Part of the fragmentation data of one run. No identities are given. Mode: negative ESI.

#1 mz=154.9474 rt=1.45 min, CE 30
59.014 | 100
60.017 | 2
73.029 | 1
94.981 | 2
113.061 | 1
154.947 | 53

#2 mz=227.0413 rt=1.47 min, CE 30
59.014 | 100
60.017 | 3
145.062 | 1
167.020 | 3

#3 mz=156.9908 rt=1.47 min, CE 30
59.014 | 100
60.017 | 4
154.947 | 8

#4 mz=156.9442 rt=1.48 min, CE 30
59.014 | 100
60.017 | 3
154.947 | 9
156.944 | 2

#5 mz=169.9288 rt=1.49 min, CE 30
61.988 | 100
76.970 | 2
82.954 | 76
83.050 | 1
84.951 | 77
89.025 | 4
111.081 | 1
125.097 | 12
127.076 | 2
127.113 | 2
150.989 | 3
151.006 | 1
151.988 | 1
153.007 | 2
153.092 | 4
167.932 | 2
168.019 | 1
169.929 | 3

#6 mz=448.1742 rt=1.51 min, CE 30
59.014 | 3
61.988 | 100
412.826 | 1

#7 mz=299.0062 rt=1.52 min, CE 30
59.014 | 100
60.017 | 1
61.988 | 3
82.954 | 2
87.009 | 1
124.992 | 1
149.010 | 2
154.948 | 2
174.992 | 11
200.946 | 1
217.003 | 39
217.024 | 1
217.036 | 1
218.007 | 2
232.926 | 3
239.060 | 7
240.062 | 1
297.153 | 8
297.244 | 10
297.276 | 1

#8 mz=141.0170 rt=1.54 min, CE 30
59.014 | 100
60.017 | 3

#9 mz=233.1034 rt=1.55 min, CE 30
55.912 | 1
59.014 | 1
61.988 | 2
76.970 | 2
149.009 | 13
150.009 | 1
154.947 | 38
155.947 | 4
156.944 | 2
172.958 | 44
173.958 | 5
174.953 | 2
196.903 | 1
214.914 | 100
215.914 | 17
216.911 | 7
217.072 | 21
218.073 | 5
233.104 | 40

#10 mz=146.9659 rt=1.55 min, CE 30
61.988 | 100

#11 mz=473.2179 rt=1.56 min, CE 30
59.014 | 100
60.017 | 2
61.988 | 8
82.954 | 9
84.951 | 58
85.030 | 2
89.024 | 2
91.919 | 2
97.029 | 2
133.066 | 2
135.949 | 1
162.119 | 1
314.874 | 6
330.940 | 1
374.840 | 3
378.865 | 4
392.850 | 22
456.845 | 4

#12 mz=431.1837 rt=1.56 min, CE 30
59.014 | 88
61.988 | 50
93.049 | 9
123.113 | 12
164.039 | 11
262.194 | 12
304.965 | 20
314.874 | 100
315.873 | 28
316.873 | 17
332.885 | 20
355.169 | 22
412.826 | 73
413.824 | 34
414.823 | 36

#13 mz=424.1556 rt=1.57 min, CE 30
59.014 | 40
61.988 | 100
91.893 | 20
91.919 | 25
176.014 | 18
193.945 | 20
216.768 | 19
240.055 | 18
339.198 | 39
340.202 | 26
370.868 | 57
396.709 | 20

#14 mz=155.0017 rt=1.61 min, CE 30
59.014 | 100
60.017 | 2
94.980 | 2
113.061 | 1

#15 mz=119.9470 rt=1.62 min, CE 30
59.014 | 16
61.988 | 100
93.035 | 7
118.041 | 1
119.947 | 3

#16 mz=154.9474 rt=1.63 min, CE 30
59.014 | 100
60.017 | 3
73.030 | 1
94.981 | 2
113.061 | 1
154.947 | 53

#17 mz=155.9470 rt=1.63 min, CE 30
59.014 | 100
60.017 | 1
155.947 | 3

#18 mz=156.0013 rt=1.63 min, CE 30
59.014 | 100
60.017 | 1

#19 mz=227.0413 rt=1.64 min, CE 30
59.014 | 100
60.017 | 2
167.020 | 4
225.187 | 2

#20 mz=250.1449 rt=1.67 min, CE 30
61.988 | 3
91.919 | 1
154.947 | 1
162.146 | 1
165.018 | 1
178.166 | 1
214.914 | 3
215.005 | 1
232.924 | 8
248.080 | 2
250.145 | 100

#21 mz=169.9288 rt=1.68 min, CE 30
59.014 | 2
61.988 | 100
82.954 | 74
84.951 | 73
89.025 | 4
111.082 | 3
125.097 | 11
127.076 | 1
127.113 | 3
150.989 | 2
151.006 | 1
153.007 | 2
153.092 | 3
167.931 | 3
169.928 | 3

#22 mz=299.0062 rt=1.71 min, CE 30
59.014 | 100
60.017 | 2
61.988 | 2
82.954 | 3
87.009 | 1
149.010 | 3
154.948 | 2
174.992 | 9
200.946 | 2
215.007 | 1
217.003 | 41
217.038 | 2
218.008 | 2
232.924 | 4
239.059 | 5
254.908 | 2
297.153 | 8
297.244 | 10
297.277 | 1

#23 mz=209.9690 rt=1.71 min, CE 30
56.946 | 1
59.014 | 5
61.988 | 14
76.970 | 2
85.065 | 1
96.960 | 12
124.991 | 100
126.906 | 1
126.987 | 2
127.002 | 6
129.056 | 2
141.017 | 2
144.032 | 1
149.009 | 1
154.947 | 5
167.020 | 9
167.145 | 2
172.958 | 7
174.954 | 2
208.098 | 2

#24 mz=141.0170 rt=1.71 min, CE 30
59.014 | 100
60.017 | 3

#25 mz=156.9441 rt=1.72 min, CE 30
59.014 | 100
60.017 | 4
154.947 | 11
156.944 | 2

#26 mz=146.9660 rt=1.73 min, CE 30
61.988 | 100
146.966 | 1

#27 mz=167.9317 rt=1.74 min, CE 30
61.988 | 75
76.970 | 7
82.954 | 100
84.951 | 11
94.981 | 2
125.097 | 6
149.009 | 7
150.989 | 3
153.007 | 2
166.051 | 2
167.932 | 4

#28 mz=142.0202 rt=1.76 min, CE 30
59.014 | 100
60.017 | 3

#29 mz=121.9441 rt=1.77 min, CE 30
61.988 | 100
63.992 | 1
93.035 | 7
94.030 | 2
94.981 | 2
95.014 | 2
119.947 | 1
121.944 | 2

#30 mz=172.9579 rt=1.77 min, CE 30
76.970 | 3
154.947 | 100
155.947 | 11
156.943 | 2
171.138 | 2
172.958 | 14

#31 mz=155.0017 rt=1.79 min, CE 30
59.014 | 100
60.017 | 1
94.981 | 2

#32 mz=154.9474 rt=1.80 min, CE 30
59.014 | 100
60.017 | 3
73.029 | 1
94.981 | 2
154.947 | 50

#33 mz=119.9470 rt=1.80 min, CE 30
59.014 | 21
61.988 | 100
93.035 | 5
118.041 | 2
119.947 | 2

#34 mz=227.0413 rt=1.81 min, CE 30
59.014 | 100
60.017 | 2
167.020 | 4

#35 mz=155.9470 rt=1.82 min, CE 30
59.014 | 100
60.017 | 2
155.947 | 3

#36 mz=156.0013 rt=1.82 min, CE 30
59.014 | 100
60.017 | 2

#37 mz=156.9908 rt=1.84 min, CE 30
59.014 | 100
60.017 | 3
154.947 | 13

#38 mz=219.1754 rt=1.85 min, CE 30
59.014 | 13
60.017 | 1
61.988 | 1
112.986 | 1
124.942 | 1
135.030 | 1
154.947 | 2
172.958 | 2
174.992 | 4
175.996 | 1
178.985 | 1
217.003 | 2
219.175 | 100

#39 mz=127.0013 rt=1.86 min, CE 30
59.014 | 100
60.017 | 3
68.996 | 1
83.050 | 5
85.030 | 1
96.960 | 16
98.956 | 2
124.991 | 9

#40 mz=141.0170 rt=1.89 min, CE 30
59.014 | 100
60.017 | 3

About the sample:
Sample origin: Homo sapiens
Acquired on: Thermo Q Exactive Orbitrap
Preparation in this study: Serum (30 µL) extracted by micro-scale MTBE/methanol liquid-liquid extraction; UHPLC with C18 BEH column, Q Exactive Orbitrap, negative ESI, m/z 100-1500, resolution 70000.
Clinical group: healthy control
Treatment: placebo
Material: blood serum
Sample: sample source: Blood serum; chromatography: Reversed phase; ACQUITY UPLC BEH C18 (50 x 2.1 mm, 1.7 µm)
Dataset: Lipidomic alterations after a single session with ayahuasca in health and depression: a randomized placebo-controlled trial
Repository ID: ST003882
